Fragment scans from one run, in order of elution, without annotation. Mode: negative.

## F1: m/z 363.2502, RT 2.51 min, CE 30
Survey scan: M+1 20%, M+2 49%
281.247 : 100; 363.250 : 16; 198.180 : 3

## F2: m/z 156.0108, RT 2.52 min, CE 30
156.011 : 100; 92.049 : 47; 79.979 : 5; 78.972 : 4; 129.089 : 1

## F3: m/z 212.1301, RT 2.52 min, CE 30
148.111 : 100; 146.096 : 48; 141.000 : 36; 92.049 : 32; 136.042 : 26; 156.011 : 22; 134.027 : 7

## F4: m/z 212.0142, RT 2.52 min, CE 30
148.112 : 100; 146.096 : 49; 92.049 : 33; 141.000 : 31; 136.042 : 26; 156.011 : 20; 134.026 : 6; 212.014 : 6

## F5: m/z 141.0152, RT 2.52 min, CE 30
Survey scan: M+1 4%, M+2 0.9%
97.711 : 100; 90.056 : 86; 112.511 : 81

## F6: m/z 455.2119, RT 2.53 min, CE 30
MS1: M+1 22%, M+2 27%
172.956 : 100; 154.946 : 69; 281.247 : 21; 203.220 : 3; 339.111 : 2; 205.152 : 2; 157.997 : 2; 75.897 : 2

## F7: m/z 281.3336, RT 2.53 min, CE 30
196.831 : 100

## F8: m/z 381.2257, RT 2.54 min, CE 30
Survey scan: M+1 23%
281.247 : 100; 98.970 : 69; 283.254 : 11; 282.251 : 4; 78.964 : 2; 304.217 : 2

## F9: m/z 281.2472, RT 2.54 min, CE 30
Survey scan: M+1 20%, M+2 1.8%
281.247 : 100; 70.310 : 1

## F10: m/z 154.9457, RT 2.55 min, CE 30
154.946 : 100; 92.943 : 2

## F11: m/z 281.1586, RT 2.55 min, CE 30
281.247 : 100; 281.321 : 1; 281.153 : 1; 281.304 : 1

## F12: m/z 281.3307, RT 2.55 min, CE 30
281.247 : 100; 281.171 : 1; 281.305 : 1; 281.189 : 1; 281.319 : 1

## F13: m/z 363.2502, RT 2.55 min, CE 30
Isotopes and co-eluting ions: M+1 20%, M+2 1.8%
281.247 : 100; 363.250 : 18

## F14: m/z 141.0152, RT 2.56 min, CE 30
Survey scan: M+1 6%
76.597 : 100

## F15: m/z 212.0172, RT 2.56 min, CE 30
148.111 : 100; 146.096 : 51; 141.000 : 31; 92.049 : 29; 156.011 : 24; 136.042 : 21; 134.027 : 5

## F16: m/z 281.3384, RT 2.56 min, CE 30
70.310 : 100

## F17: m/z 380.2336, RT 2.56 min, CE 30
282.251 : 100; 281.248 : 37

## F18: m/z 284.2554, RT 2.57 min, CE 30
284.257 : 100; 71.062 : 1; 71.066 : 1

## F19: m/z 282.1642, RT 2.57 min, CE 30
70.561 : 100

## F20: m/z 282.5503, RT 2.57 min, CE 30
70.561 : 100

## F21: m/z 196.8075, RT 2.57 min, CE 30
82.817 : 100; 175.577 : 94; 131.188 : 92; 79.168 : 88; 164.174 : 83

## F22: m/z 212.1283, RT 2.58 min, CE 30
148.112 : 100; 146.096 : 48; 141.000 : 34; 92.049 : 30; 136.042 : 21; 156.011 : 18; 134.026 : 6

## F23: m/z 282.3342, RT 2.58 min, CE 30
282.251 : 100; 282.324 : 1; 282.156 : 1; 282.176 : 1

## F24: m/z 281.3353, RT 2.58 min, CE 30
70.310 : 100

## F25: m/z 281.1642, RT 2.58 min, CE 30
70.310 : 100

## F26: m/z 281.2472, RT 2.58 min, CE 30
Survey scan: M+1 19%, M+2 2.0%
281.247 : 100; 281.174 : 1; 281.339 : 1; 281.322 : 1

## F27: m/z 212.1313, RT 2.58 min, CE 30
148.111 : 100; 146.096 : 50; 141.000 : 34; 92.049 : 32; 156.011 : 22; 136.042 : 21

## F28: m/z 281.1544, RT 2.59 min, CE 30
281.247 : 100; 281.321 : 1; 281.153 : 1; 281.304 : 1

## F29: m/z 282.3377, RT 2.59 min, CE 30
282.251 : 100; 282.324 : 1; 282.158 : 1; 282.175 : 1

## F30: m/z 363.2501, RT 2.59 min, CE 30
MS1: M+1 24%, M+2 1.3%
281.247 : 100; 363.250 : 18; 198.185 : 1; 281.322 : 1

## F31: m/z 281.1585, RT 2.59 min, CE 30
70.310 : 100

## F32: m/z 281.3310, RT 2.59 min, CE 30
281.247 : 100; 281.173 : 1; 281.338 : 1; 281.322 : 1

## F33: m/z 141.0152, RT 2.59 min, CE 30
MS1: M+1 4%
141.018 : 100; 77.039 : 58; 108.876 : 50

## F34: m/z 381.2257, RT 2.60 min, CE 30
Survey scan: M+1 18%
281.247 : 100; 98.970 : 68; 283.253 : 11; 282.251 : 7; 198.144 : 5; 78.964 : 2

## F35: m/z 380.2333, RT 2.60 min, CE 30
282.251 : 100; 281.247 : 32; 282.287 : 2; 197.812 : 1; 127.031 : 1; 197.872 : 1

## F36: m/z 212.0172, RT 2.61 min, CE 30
148.112 : 100; 146.096 : 47; 141.000 : 32; 92.049 : 30; 136.042 : 21; 156.011 : 20; 134.027 : 6

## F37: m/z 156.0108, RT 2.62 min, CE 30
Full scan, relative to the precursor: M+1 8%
156.011 : 100; 92.049 : 54; 78.972 : 2; 79.979 : 1; 71.970 : 1; 91.019 : 1; 89.059 : 1

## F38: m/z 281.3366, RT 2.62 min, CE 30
281.247 : 100; 281.322 : 1; 281.190 : 1; 281.175 : 1

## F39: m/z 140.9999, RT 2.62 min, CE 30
105.643 : 100; 133.160 : 97

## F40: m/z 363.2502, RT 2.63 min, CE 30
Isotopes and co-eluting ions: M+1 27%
281.247 : 100; 363.250 : 19

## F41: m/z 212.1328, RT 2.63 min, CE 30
148.111 : 100; 146.096 : 47; 141.000 : 32; 92.049 : 27; 156.011 : 22; 136.042 : 19; 134.026 : 5

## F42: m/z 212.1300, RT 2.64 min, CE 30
148.111 : 100; 146.096 : 47; 141.000 : 34; 92.049 : 31; 136.042 : 25; 156.011 : 23; 134.026 : 5

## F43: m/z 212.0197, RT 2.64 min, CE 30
148.111 : 100; 146.096 : 51; 141.000 : 35; 92.049 : 34; 136.042 : 23; 156.011 : 21; 134.026 : 6

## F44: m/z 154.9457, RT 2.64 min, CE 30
154.946 : 100; 72.991 : 1; 128.034 : 1

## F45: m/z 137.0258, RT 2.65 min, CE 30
94.979 : 100; 76.968 : 31; 127.085 : 8; 80.215 : 7; 82.560 : 7

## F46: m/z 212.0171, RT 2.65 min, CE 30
148.112 : 100; 146.096 : 49; 141.000 : 36; 92.049 : 34; 136.042 : 20; 156.011 : 19; 212.014 : 6; 134.027 : 5

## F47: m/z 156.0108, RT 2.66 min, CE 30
156.011 : 100; 92.049 : 48; 79.980 : 4; 78.972 : 2; 90.054 : 1

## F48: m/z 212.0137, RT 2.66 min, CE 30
148.111 : 100; 146.096 : 46; 141.000 : 34; 92.049 : 30; 156.011 : 24; 136.042 : 23; 212.010 : 5

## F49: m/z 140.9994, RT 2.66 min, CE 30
121.701 : 100; 72.466 : 77; 77.211 : 70

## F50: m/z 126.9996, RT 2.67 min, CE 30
72.991 : 100

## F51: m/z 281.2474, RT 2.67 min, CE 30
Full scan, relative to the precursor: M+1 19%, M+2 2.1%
281.247 : 100; 70.310 : 1

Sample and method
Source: Homo sapiens
Mass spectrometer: Thermo Q Exactive Plus Orbitrap
Material: jejunum lumen supernatant
Method: CSH, negative mode
Time: time point 3
Run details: factor: Time point 3
Title: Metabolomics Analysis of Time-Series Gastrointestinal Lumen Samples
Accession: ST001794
